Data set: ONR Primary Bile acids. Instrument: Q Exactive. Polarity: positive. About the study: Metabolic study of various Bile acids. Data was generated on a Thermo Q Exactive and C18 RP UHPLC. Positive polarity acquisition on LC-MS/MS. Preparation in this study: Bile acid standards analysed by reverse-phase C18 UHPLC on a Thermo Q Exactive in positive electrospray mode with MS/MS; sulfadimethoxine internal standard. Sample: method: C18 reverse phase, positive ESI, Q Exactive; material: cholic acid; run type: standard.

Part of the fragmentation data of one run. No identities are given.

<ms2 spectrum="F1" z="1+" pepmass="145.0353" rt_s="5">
<m_z>62.929 84.960 97.008 102.970 121.966 122.019</m_z>
<intensity>3 12 8 3 25 100</intensity>
</ms2>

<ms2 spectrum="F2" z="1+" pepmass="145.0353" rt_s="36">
<m_z>62.930 84.960 97.008 102.970 103.955 121.966 122.019</m_z>
<intensity>4 10 7 2 2 25 100</intensity>
</ms2>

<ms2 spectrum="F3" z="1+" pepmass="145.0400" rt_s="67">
<m_z>62.930 84.960 97.008 102.970 103.955 120.981 121.966 122.019</m_z>
<intensity>5 11 8 3 3 2 31 100</intensity>
</ms2>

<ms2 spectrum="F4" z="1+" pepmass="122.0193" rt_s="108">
<m_z>56.965 62.930 72.937 78.997 79.018 79.055 84.960 88.023 90.948 95.049 97.008 99.003 100.024 103.956 104.009 116.966 120.024 122.019</m_z>
<intensity>1 9 3 3 4 1 1 5 2 1 22 4 1 1 1 4 1 100</intensity>
</ms2>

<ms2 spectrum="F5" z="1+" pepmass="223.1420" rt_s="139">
<m_z>58.065 84.960 98.122 99.058 132.904 133.905 163.076 176.981 177.956 194.990 199.996 200.972 217.747 223.142</m_z>
<intensity>4 6 3 4 24 6 5 9 4 4 6 3 4 100</intensity>
</ms2>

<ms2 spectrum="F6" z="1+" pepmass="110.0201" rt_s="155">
<m_z>72.937 77.999 81.070 87.004 88.004 90.948 96.009 97.009 105.003</m_z>
<intensity>3 4 3 100 2 2 22 4 2</intensity>
</ms2>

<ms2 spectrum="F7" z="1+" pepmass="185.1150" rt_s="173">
<m_z>84.960 102.970 120.981 134.013 143.997 162.008 185.115</m_z>
<intensity>55 19 3 4 5 14 100</intensity>
</ms2>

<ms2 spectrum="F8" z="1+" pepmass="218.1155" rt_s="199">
<m_z>56.977 62.929 71.014 88.028 88.076 149.011 154.941 172.953 190.963 200.127 206.792 218.116</m_z>
<intensity>3 2 3 2 4 3 4 34 12 4 3 100</intensity>
</ms2>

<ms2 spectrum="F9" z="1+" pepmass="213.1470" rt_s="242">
<m_z>64.903 88.076 104.086 125.881 131.930 141.000 145.043 149.941 158.027 213.145</m_z>
<intensity>4 18 4 4 22 8 8 52 8 100</intensity>
</ms2>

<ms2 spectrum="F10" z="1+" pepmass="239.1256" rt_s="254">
<m_z>77.976 84.960 136.904 181.083 195.114 216.915 239.125</m_z>
<intensity>5 13 9 8 6 13 100</intensity>
</ms2>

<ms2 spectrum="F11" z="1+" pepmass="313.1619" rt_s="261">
<m_z>78.885 174.901 192.911 248.900 252.034 266.911 267.928 295.324 313.162</m_z>
<intensity>4 5 9 26 5 30 5 5 100</intensity>
</ms2>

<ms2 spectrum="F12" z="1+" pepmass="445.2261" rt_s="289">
<m_z>216.995 295.227 427.218 445.227</m_z>
<intensity>8 7 31 100</intensity>
</ms2>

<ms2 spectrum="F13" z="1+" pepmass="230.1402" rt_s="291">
<m_z>84.960 148.087 192.910 210.922 230.140</m_z>
<intensity>26 6 22 19 100</intensity>
</ms2>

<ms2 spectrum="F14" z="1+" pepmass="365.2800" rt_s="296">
<m_z>126.053 130.983 138.055 240.232 251.913 262.214 263.218 307.271 343.157 361.169 365.278</m_z>
<intensity>55 3 5 35 3 41 4 63 5 3 100</intensity>
</ms2>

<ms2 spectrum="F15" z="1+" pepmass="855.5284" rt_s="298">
<m_z>355.264 393.211 411.221 429.231 447.242 448.246 465.253 466.256 483.263 855.532</m_z>
<intensity>3 4 11 16 71 6 100 10 7 3</intensity>
</ms2>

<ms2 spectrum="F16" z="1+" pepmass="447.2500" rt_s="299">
<m_z>393.210 411.221 412.223 429.232 430.234 447.246</m_z>
<intensity>8 30 3 23 3 100</intensity>
</ms2>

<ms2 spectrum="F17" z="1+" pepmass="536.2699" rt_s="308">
<m_z>62.740 117.070 131.086 159.117 186.700 215.724</m_z>
<intensity>5 25 28 100 6 7</intensity>
</ms2>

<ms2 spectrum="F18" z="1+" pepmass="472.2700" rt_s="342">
<m_z>69.900 70.096 80.948 107.959 141.838 145.999 150.107 215.903 413.235 431.247 449.259</m_z>
<intensity>6 6 10 7 7 7 8 8 17 42 100</intensity>
</ms2>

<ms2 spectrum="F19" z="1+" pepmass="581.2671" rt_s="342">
<m_z>64.978 78.887 82.880 106.147 145.057 154.946 158.964 160.153 166.193 182.011 274.314 330.048 397.667 445.292 446.294 550.740 558.460</m_z>
<intensity>3 2 2 2 2 2 14 2 2 2 2 3 2 100 16 2 3</intensity>
</ms2>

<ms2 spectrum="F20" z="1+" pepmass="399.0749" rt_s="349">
<m_z>83.077 84.960 105.033 135.004 138.937 147.179 149.060 179.002 197.012 215.023 267.054 285.065 371.080 389.092 399.075</m_z>
<intensity>2 3 19 3 2 2 89 14 100 57 39 12 36 10 82</intensity>
</ms2>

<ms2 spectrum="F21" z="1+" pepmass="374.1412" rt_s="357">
<m_z>55.935 88.020 255.232 297.075 319.060 335.093 351.126 352.131 355.264</m_z>
<intensity>4 5 19 6 8 36 100 6 9</intensity>
</ms2>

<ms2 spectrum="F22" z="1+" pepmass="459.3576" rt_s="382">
<m_z>83.076 88.909 134.117 178.917 459.356</m_z>
<intensity>4 4 3 4 100</intensity>
</ms2>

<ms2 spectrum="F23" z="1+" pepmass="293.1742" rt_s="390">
<m_z>57.070 80.948 131.904 153.054 181.049 209.118 237.113 244.263 293.174</m_z>
<intensity>6 5 4 4 8 17 39 4 100</intensity>
</ms2>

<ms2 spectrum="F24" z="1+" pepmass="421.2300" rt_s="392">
<m_z>75.980 139.900 141.088 146.982 163.879 203.045 221.055 311.129 321.144 348.876 421.233</m_z>
<intensity>1 1 2 45 1 9 17 2 38 2 100</intensity>
</ms2>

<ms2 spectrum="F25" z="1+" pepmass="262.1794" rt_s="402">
<m_z>58.066 76.975 84.960 102.970 115.054 139.831 256.884 262.180</m_z>
<intensity>35 6 52 9 6 6 11 100</intensity>
</ms2>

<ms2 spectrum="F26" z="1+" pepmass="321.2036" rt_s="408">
<m_z>61.929 94.132 256.840 274.853 321.204</m_z>
<intensity>4 6 6 19 100</intensity>
</ms2>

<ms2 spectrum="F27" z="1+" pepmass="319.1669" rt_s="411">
<m_z>63.891 80.948 89.060 95.061 149.086 150.844 234.770 244.860 272.854 319.165</m_z>
<intensity>5 6 6 7 7 7 7 13 49 100</intensity>
</ms2>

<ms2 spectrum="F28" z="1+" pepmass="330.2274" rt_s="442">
<m_z>153.004 155.019 171.014 172.014 221.103 223.118 239.113 240.115 307.211</m_z>
<intensity>9 19 100 7 2 8 31 3 18</intensity>
</ms2>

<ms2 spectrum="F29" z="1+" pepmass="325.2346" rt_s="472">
<m_z>57.070 74.991 80.948 82.945 165.088 167.105 181.120 186.826 264.216 268.247 283.769 298.744 325.235</m_z>
<intensity>9 2 9 2 4 5 100 2 2 2 3 3 11</intensity>
</ms2>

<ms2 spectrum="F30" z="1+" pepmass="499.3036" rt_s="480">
<m_z>76.897 80.948 166.941 202.824 236.129 322.109 499.304</m_z>
<intensity>2 2 2 2 10 2 100</intensity>
</ms2>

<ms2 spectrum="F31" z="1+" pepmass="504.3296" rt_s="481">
<m_z>181.123 236.129 250.974 372.750 390.236 392.205 405.672 433.731 504.330</m_z>
<intensity>11 11 3 3 3 10 3 3 100</intensity>
</ms2>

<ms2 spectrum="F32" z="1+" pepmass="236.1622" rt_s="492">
<m_z>50.981 90.977 109.064 172.990 195.088 213.012 236.163</m_z>
<intensity>5 25 6 9 36 14 100</intensity>
</ms2>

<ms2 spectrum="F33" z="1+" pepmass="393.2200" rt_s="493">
<m_z>264.094 281.762 290.158 307.135 309.151 311.167 327.162 329.177 330.179 347.189 348.189 370.961</m_z>
<intensity>5 5 6 18 24 10 29 100 7 51 6 5</intensity>
</ms2>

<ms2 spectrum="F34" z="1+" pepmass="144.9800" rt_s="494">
<m_z>62.929 103.956 121.966 144.982</m_z>
<intensity>18 10 100 3</intensity>
</ms2>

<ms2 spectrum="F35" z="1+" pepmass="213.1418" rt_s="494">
<m_z>83.086 88.076 90.903 120.956 121.957 129.048 130.933 131.930 141.001 145.043 148.943 148.969 149.941 166.954 167.951 172.957 195.131 197.112 213.142</m_z>
<intensity>2 11 8 2 3 8 3 27 4 12 12 10 100 3 9 4 9 2 40</intensity>
</ms2>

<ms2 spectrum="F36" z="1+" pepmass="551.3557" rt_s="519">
<m_z>52.894 167.070 185.081 298.345 439.227 507.216 526.961 549.700 551.355</m_z>
<intensity>5 6 58 6 8 6 6 6 100</intensity>
</ms2>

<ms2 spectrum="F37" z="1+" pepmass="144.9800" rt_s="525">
<m_z>62.929 103.956 121.966 144.982</m_z>
<intensity>18 11 100 3</intensity>
</ms2>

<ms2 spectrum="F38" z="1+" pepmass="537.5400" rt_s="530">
<m_z>281.296 282.279 295.795 299.306 437.451 490.515 493.168 537.538</m_z>
<intensity>13 100 7 28 8 7 7 8</intensity>
</ms2>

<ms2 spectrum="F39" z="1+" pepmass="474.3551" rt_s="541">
<m_z>62.068 179.969 305.129 312.229 340.375 361.193 362.194 362.231 474.356</m_z>
<intensity>1 1 2 1 1 2 1 12 100</intensity>
</ms2>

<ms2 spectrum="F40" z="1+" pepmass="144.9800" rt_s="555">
<m_z>62.929 103.956 121.966 144.982</m_z>
<intensity>17 10 100 3</intensity>
</ms2>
